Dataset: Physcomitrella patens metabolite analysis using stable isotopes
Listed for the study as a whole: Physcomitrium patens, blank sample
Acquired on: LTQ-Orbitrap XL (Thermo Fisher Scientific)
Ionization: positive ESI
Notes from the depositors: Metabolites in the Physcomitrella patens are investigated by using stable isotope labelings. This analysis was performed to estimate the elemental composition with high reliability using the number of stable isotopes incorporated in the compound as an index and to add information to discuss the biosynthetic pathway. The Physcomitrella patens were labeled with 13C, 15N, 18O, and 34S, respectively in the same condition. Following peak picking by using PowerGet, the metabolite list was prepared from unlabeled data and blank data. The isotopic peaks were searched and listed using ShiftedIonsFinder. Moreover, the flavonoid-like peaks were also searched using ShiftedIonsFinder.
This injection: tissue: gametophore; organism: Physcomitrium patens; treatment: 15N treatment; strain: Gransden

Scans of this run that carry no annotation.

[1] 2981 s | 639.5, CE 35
285.1 7
287.4 8
335.3 16
337.3 10
359.4 5
361.2 5
363.4 4
447.4 4
463.4 4
487.5 4
515.5 5
529.4 12
530.5 6
547.5 43
548.5 11
555.4 5
565.5 12
566.5 5
603.4 11
620.8 10
621.5 100
622.5 32

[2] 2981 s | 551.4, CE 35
171.2 8
175.2 12
183.2 8
197.2 10
209.2 9
211.2 8
223.2 11
227.3 8
265.2 10
289.3 10
345.2 20
349.3 8
359.3 13
397.3 13
411.3 13
413.4 10
429.3 29
441.5 10
459.4 14
477.4 12
495.3 32
533.4 100

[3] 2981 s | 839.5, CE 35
535.4 8
820.4 75
821.4 100

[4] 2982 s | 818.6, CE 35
335.3 28
337.4 11
343.2 16
361.2 7
391.6 7
424.7 7
497.2 7
547.5 7
556.1 7
557.8 8
621.4 14
635.7 7
639.5 100
677.4 45
732.3 18
759.7 7
772.4 6
782.4 16
783.4 16
787.2 12
800.0 62
801.2 13

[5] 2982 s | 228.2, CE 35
71.1 9
72.1 5
74.1 13
75.0 5
85.2 5
88.0 100
89.0 38
95.0 5
98.1 6
100.0 7
102.0 85
103.0 49
116.1 37
117.2 24
130.1 15
131.1 12
144.2 9
145.2 13
158.2 5
159.2 13
173.2 12
187.3 8

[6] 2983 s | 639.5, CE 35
267.4 4
285.3 8
287.3 7
335.3 17
337.3 10
359.3 5
501.4 6
515.6 4
528.9 5
529.5 11
530.5 5
547.4 43
548.4 16
555.4 8
565.5 14
566.5 5
569.5 4
603.5 7
621.5 100
622.6 34

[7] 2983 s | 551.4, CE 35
175.2 10
185.3 9
209.2 11
265.2 8
283.2 11
321.2 9
337.3 8
345.4 13
347.4 8
349.3 11
359.3 11
397.4 9
411.3 16
413.3 9
415.4 10
429.3 28
439.4 9
459.4 13
467.5 14
477.3 12
495.5 20
533.4 100

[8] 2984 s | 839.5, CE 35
535.4 7
544.4 4
545.4 6
820.3 49
821.5 100

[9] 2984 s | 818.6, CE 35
335.2 49
337.4 8
343.4 31
383.2 12
507.6 8
511.6 12
525.5 9
537.4 10
547.6 10
549.2 10
591.3 10
621.6 13
639.4 100
659.6 9
677.2 35
677.8 8
718.6 11
732.4 15
759.5 17
782.8 29
783.6 16
800.6 48

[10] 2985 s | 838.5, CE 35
534.4 7
544.3 5
819.4 8
820.4 100

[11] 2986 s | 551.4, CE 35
175.1 9
184.1 34
197.3 8
209.3 8
211.2 7
223.2 8
265.1 9
275.3 7
277.3 9
283.3 8
307.3 8
333.4 8
345.3 19
397.5 7
399.4 7
411.4 15
429.4 19
459.3 14
495.4 13
532.6 9
533.4 65
534.4 100

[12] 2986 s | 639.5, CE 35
285.3 7
287.3 6
335.4 8
337.4 10
529.4 12
547.5 48
555.4 8
565.5 15
603.5 6
621.4 100

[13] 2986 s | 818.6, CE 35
335.3 38
337.4 8
342.4 6
343.4 9
344.6 11
408.9 6
493.5 8
522.8 17
525.2 14
557.5 6
591.3 9
603.6 7
613.8 6
621.5 30
639.4 100
677.3 47
704.4 6
783.1 18
787.0 11
799.5 27
800.4 30
801.5 9

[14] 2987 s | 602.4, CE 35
209.3 5
221.2 10
222.2 18
223.2 10
224.3 6
288.3 5
302.3 5
303.3 5
377.3 5
393.3 5
394.3 7
395.3 14
396.3 6
492.3 4
493.3 10
494.4 10
510.4 8
511.4 26
512.4 26
568.3 15
585.4 53
586.4 100

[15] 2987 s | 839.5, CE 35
535.3 7
545.4 7
820.4 55
821.4 100

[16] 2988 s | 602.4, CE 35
221.2 14
222.2 17
223.2 11
224.2 5
301.2 4
302.2 5
393.4 7
394.4 7
395.3 13
396.3 8
423.4 6
492.5 6
493.3 9
494.4 10
510.0 7
510.8 7
511.5 19
512.5 19
567.4 10
568.4 14
585.4 58
586.4 100

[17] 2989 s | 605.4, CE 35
221.1 6
222.1 11
223.3 10
224.3 5
302.3 4
394.2 4
395.3 9
396.3 9
493.4 4
494.4 8
495.4 9
511.5 8
512.5 20
513.4 15
568.5 6
569.5 10
586.5 40
587.5 100

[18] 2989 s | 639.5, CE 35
285.3 6
287.3 8
335.4 11
337.4 10
363.3 4
529.5 15
547.6 49
555.4 8
565.4 14
603.5 6
621.5 100

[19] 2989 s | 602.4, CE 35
221.1 15
222.1 15
223.2 8
291.3 4
301.2 4
302.3 4
379.4 5
393.3 7
394.2 9
395.4 7
429.2 4
492.4 6
493.5 13
510.4 17
511.4 23
529.4 5
567.4 15
584.5 35
585.4 100

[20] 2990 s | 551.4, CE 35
175.2 15
184.1 38
197.0 15
209.3 14
211.2 14
265.3 15
267.4 14
279.3 12
283.2 15
333.3 15
345.3 40
349.3 13
359.2 15
397.3 14
411.4 25
429.3 47
458.8 13
459.5 16
495.4 22
532.7 17
533.4 86
534.4 100

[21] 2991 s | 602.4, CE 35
221.1 16
222.2 18
223.2 12
224.3 5
301.4 5
302.3 6
303.3 5
394.3 9
395.3 13
396.4 6
423.4 6
493.4 11
494.4 12
510.7 9
511.4 24
512.4 23
567.4 7
568.4 16
585.6 58
586.5 100

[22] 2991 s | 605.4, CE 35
221.2 9
222.2 14
223.2 12
224.1 9
287.2 4
303.2 4
304.3 5
393.4 5
394.4 6
395.4 8
396.2 10
423.4 4
493.4 5
494.4 12
495.3 8
511.4 11
512.4 20
513.4 17
568.4 7
569.5 15
586.4 55
587.4 100

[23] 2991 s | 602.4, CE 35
209.2 5
221.1 14
222.1 17
223.2 8
288.3 4
301.3 4
302.3 6
393.4 8
394.4 9
395.3 6
492.3 7
493.3 9
510.5 15
511.4 25
567.5 11
584.4 19
585.5 100

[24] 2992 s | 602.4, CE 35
221.2 22
222.2 16
223.2 6
300.2 6
301.2 4
392.2 4
393.3 9
394.4 11
416.3 4
422.3 5
491.3 6
492.4 12
509.2 13
510.4 26
541.4 5
542.3 8
566.4 13
583.5 16
584.4 100

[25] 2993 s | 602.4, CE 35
221.1 15
222.2 18
223.2 13
301.3 7
302.3 7
393.4 5
394.3 9
395.3 10
422.3 5
492.6 11
493.4 16
494.4 16
510.4 13
511.4 28
512.4 18
513.5 6
567.5 6
568.4 11
584.5 33
585.4 88
586.4 100
587.5 30

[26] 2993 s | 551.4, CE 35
175.2 13
197.3 10
209.2 9
211.2 11
223.0 13
253.2 11
277.3 11
283.4 16
331.3 10
333.4 9
345.3 17
349.4 10
359.4 15
361.3 10
397.3 17
411.4 20
428.8 11
429.5 31
453.4 12
459.5 12
495.5 28
533.5 100

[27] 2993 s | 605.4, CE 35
221.1 9
222.2 19
223.2 12
224.2 8
301.2 5
378.3 6
394.6 5
395.3 9
396.3 10
493.6 6
494.4 12
495.4 13
511.5 16
512.4 19
513.4 17
568.5 8
569.4 15
586.5 60
587.4 100

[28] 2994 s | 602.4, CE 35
221.1 12
222.2 18
223.3 9
287.4 4
302.3 5
377.4 5
393.3 7
394.3 12
395.3 4
422.5 5
492.5 11
493.4 10
510.4 20
511.4 26
566.4 5
567.5 12
584.5 41
585.5 100

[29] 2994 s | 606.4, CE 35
221.3 6
222.2 11
223.1 15
224.2 9
225.2 6
378.4 5
394.6 6
395.5 8
396.3 10
397.3 10
494.4 9
495.4 11
496.4 11
511.5 7
512.6 16
513.4 21
514.4 16
547.4 14
569.3 7
570.5 17
587.6 65
588.4 100

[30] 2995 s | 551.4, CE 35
175.3 16
183.2 11
184.0 21
197.2 14
209.2 14
223.2 19
225.2 11
239.2 11
265.2 12
277.2 11
321.4 11
331.4 12
345.3 33
359.3 11
411.4 26
429.4 36
458.9 16
471.3 11
495.4 29
532.5 11
533.5 100
534.5 60

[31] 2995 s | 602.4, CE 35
210.2 4
221.3 13
222.2 17
223.2 11
224.2 5
302.2 6
376.4 5
377.5 5
393.4 6
394.4 11
395.3 11
396.3 5
423.4 6
493.3 9
494.3 9
510.5 10
511.4 19
512.4 20
567.4 6
568.4 11
585.4 51
586.4 100

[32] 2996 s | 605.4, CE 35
210.2 5
221.3 8
222.2 16
223.2 16
224.3 8
302.2 5
303.3 5
394.3 8
395.3 13
396.4 12
423.3 6
424.4 6
493.3 7
494.4 13
495.5 11
511.5 15
512.4 23
513.5 17
568.4 8
569.4 18
586.6 80
587.4 100

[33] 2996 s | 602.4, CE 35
221.1 20
222.2 15
223.2 11
288.4 4
291.4 4
301.2 8
302.2 5
393.5 7
394.3 11
395.4 8
422.4 5
492.4 8
493.3 12
509.6 7
510.4 22
511.4 20
566.3 5
567.6 16
584.4 41
585.5 100

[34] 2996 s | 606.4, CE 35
221.2 8
222.2 11
223.1 12
224.2 7
225.4 4
303.3 5
304.2 5
394.6 5
395.3 5
396.4 8
397.3 8
494.5 6
495.4 10
496.4 8
512.3 10
513.3 24
514.3 17
547.4 5
569.3 6
570.6 12
587.5 66
588.4 100

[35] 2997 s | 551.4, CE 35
173.2 9
175.2 16
184.2 12
197.3 9
209.2 10
223.3 15
239.1 11
265.3 10
267.2 10
283.1 19
345.3 27
349.3 11
359.3 14
375.1 9
397.4 10
399.5 9
411.2 26
429.4 38
459.5 12
495.4 20
533.4 100
534.4 45

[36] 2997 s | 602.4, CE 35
211.3 5
221.3 12
222.2 16
223.2 12
224.2 5
287.2 4
301.3 5
302.3 7
377.4 5
393.4 5
394.3 8
395.3 13
396.5 8
493.4 12
494.3 10
510.2 9
511.3 26
512.4 23
567.4 6
568.4 14
585.6 51
586.4 100

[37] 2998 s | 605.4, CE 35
221.1 7
222.2 15
223.2 13
224.3 6
302.2 4
303.2 5
394.3 5
395.3 9
396.4 10
397.3 6
424.4 4
493.4 5
494.4 11
495.5 9
511.5 11
512.4 26
513.4 21
568.5 6
569.4 11
586.4 56
587.4 100

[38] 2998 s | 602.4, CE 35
210.3 4
221.2 14
222.2 19
223.2 9
393.3 5
394.3 14
395.4 8
422.5 6
492.6 9
493.5 9
510.4 18
511.5 24
547.4 5
549.4 5
566.8 6
567.5 10
584.5 31
585.4 100

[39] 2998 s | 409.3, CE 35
145.0 8
173.2 9
183.2 8
199.2 10
201.2 27
207.2 10
209.2 16
211.2 9
213.2 10
221.1 52
229.3 16
231.2 10
269.2 7
281.2 8
287.2 27
299.1 8
300.3 100
329.4 7
335.2 14
353.3 11
373.3 11
391.3 97

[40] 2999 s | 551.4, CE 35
175.2 20
184.1 13
197.1 12
209.2 14
223.1 22
257.3 12
265.3 17
283.3 19
319.3 12
331.3 15
345.1 32
349.4 13
359.3 19
373.4 13
397.4 12
411.3 27
429.2 42
459.2 22
495.4 26
532.8 22
533.5 100
534.4 51

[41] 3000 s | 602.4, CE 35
221.1 9
222.1 15
223.2 10
301.3 4
394.3 7
395.4 10
493.4 11
494.4 8
510.4 6
511.3 18
512.5 19
567.6 5
568.5 11
585.4 30
586.4 100

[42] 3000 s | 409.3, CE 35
145.0 8
169.0 8
173.1 8
199.2 10
201.2 26
207.3 10
209.1 19
211.2 12
221.1 54
229.2 15
231.3 13
281.2 8
287.2 28
289.4 8
299.4 14
300.2 98
301.3 9
317.3 7
335.3 16
353.2 12
373.4 10
391.3 100

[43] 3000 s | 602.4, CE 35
207.2 4
221.1 16
222.1 25
223.2 8
287.3 5
301.2 6
302.3 5
392.4 6
393.3 7
394.3 16
395.4 9
422.4 5
492.4 9
493.4 11
509.6 7
510.4 19
511.3 25
566.3 4
567.5 10
583.9 6
584.6 56
585.4 100

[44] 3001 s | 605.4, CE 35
210.2 4
221.1 8
222.2 15
223.2 14
224.2 8
288.2 4
302.4 5
394.4 7
395.4 9
396.3 10
397.5 4
493.4 5
494.4 11
495.5 9
511.5 9
512.5 27
513.4 19
568.8 8
569.6 12
586.6 52
587.5 100

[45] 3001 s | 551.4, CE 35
175.2 17
197.2 11
209.3 18
223.2 15
237.2 11
265.2 15
283.3 15
337.2 11
345.3 40
347.3 12
357.4 16
359.3 15
375.3 12
397.4 16
411.3 29
429.4 51
453.3 11
459.2 24
495.5 24
532.8 17
533.5 100
534.4 35

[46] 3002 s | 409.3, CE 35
173.1 10
199.1 12
201.1 24
207.1 9
209.3 19
211.2 12
213.2 10
221.2 55
229.2 14
231.2 13
281.1 8
287.3 31
289.3 8
299.4 12
300.3 90
301.3 11
317.2 8
329.3 9
335.3 17
353.3 11
373.3 14
391.3 100

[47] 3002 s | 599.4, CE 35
209.2 13
221.1 24
223.2 11
233.2 14
249.3 13
299.2 12
365.4 14
377.2 35
391.3 18
413.4 11
417.4 17
431.3 34
459.3 14
499.3 12
507.3 21
538.5 18
539.3 46
540.4 16
541.5 21
557.5 14
563.5 22
581.3 100

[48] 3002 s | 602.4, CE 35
221.2 11
222.2 14
223.2 11
301.3 4
302.3 4
393.3 4
394.3 8
395.4 11
396.4 5
423.3 4
493.4 7
494.4 10
510.1 6
511.4 23
512.3 20
567.5 5
568.5 13
585.4 33
586.4 100

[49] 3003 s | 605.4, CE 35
221.2 8
222.1 15
223.2 14
224.2 7
289.3 5
302.2 5
303.2 5
393.4 5
394.3 6
395.4 11
396.3 7
494.3 12
495.4 9
510.7 4
511.4 9
512.4 23
513.5 19
568.4 8
569.5 11
586.4 55
587.4 100

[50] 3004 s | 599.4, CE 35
209.2 26
221.1 38
233.2 28
299.3 24
365.3 36
377.2 53
383.3 37
391.2 20
413.3 17
417.3 29
431.3 56
493.3 31
507.2 41
537.4 20
538.4 41
539.3 26
540.4 18
541.3 26
563.3 36
580.8 28
581.5 100
582.5 20

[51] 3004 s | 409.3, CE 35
173.1 8
175.1 7
183.2 8
199.2 10
201.2 22
207.1 8
209.3 17
211.2 10
213.1 8
215.2 7
221.2 53
229.3 14
231.2 14
287.3 25
289.3 8
300.2 100
301.3 7
317.3 7
335.2 15
353.2 12
373.3 11
391.3 92

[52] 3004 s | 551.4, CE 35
175.2 12
197.3 12
209.3 11
211.1 12
223.2 10
239.2 11
253.3 11
261.2 10
265.3 13
283.3 15
333.2 9
345.3 18
359.4 15
411.3 21
428.9 11
429.5 26
451.4 11
457.3 11
459.5 11
495.4 36
532.9 12
533.6 100

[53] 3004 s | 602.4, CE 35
221.2 9
222.2 18
223.1 13
302.2 6
377.4 4
393.3 4
394.3 8
395.3 12
396.4 6
493.4 11
494.4 11
510.3 5
511.4 26
512.5 20
568.4 11
585.5 45
586.4 100

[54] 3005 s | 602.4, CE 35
221.3 15
222.2 17
223.2 8
301.3 4
393.3 8
394.3 12
395.4 7
422.4 5
492.2 12
493.5 13
509.5 7
510.4 12
511.4 21
529.4 4
567.5 14
584.5 31
585.4 100

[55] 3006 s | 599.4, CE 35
209.3 28
221.2 27
233.1 29
235.2 16
249.3 16
299.2 22
365.4 30
377.2 40
383.3 32
391.4 19
401.4 16
417.4 28
431.3 49
493.1 27
507.4 40
537.4 19
538.4 28
541.4 21
563.4 28
580.8 24
581.4 100
582.4 22

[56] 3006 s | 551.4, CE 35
173.1 8
175.2 12
209.1 11
223.2 9
265.3 9
267.3 9
283.3 9
331.2 9
333.4 8
345.3 18
357.4 9
359.4 10
397.3 10
411.5 22
429.2 31
439.5 10
451.3 10
453.5 10
459.3 13
477.4 9
495.4 27
533.4 100

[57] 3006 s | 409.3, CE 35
173.1 11
183.3 8
199.2 8
201.1 25
207.3 9
209.1 21
211.2 13
213.2 9
221.1 66
229.3 16
231.1 11
243.2 9
253.2 8
287.2 28
299.4 11
300.3 97
301.3 10
329.3 8
335.2 15
353.2 12
373.3 13
391.3 100

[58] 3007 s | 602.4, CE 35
221.1 12
222.2 22
223.2 14
224.2 5
287.2 5
288.2 5
289.3 4
302.3 7
303.3 5
393.3 5
394.3 15
395.3 14
396.3 5
493.5 10
494.5 10
510.4 9
511.3 25
512.4 22
567.4 7
568.5 14
585.6 80
586.4 100

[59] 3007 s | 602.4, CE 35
221.2 12
222.2 17
223.2 8
287.3 5
301.4 5
302.3 7
376.3 4
378.5 4
393.3 7
394.3 12
395.4 10
422.4 4
492.4 7
493.4 11
509.4 6
510.3 15
511.3 28
543.5 4
567.4 14
584.5 29
585.4 100

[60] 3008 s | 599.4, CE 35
209.2 24
221.1 19
233.2 22
273.2 11
299.3 20
365.3 22
377.2 37
383.4 24
391.2 12
401.3 12
417.3 15
431.3 37
459.4 12
493.3 18
507.2 33
537.3 22
538.4 26
539.3 15
541.4 15
563.3 23
581.3 100
582.4 16

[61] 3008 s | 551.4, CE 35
175.2 13
209.2 10
223.1 11
237.3 10
265.3 10
267.2 11
277.3 10
283.2 15
289.1 12
345.3 20
349.3 10
359.4 12
397.4 16
411.3 26
429.4 37
453.5 10
457.4 11
459.3 10
477.4 12
495.4 28
532.9 12
533.5 100

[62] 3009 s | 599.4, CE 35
209.3 12
221.1 25
222.2 13
365.4 11
377.4 21
378.3 37
392.3 13
417.3 13
418.4 17
431.3 14
432.3 19
460.4 14
507.5 11
508.5 20
539.5 32
540.3 53
541.3 39
542.4 22
558.6 12
564.5 24
581.4 30
582.5 100

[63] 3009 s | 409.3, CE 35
145.1 10
173.2 9
175.1 9
183.1 10
199.2 11
201.2 24
209.2 19
211.2 16
213.2 9
221.1 55
229.2 17
231.2 14
253.2 8
287.3 27
299.3 13
300.3 97
301.3 10
317.2 11
335.3 16
353.3 11
373.3 13
391.2 100
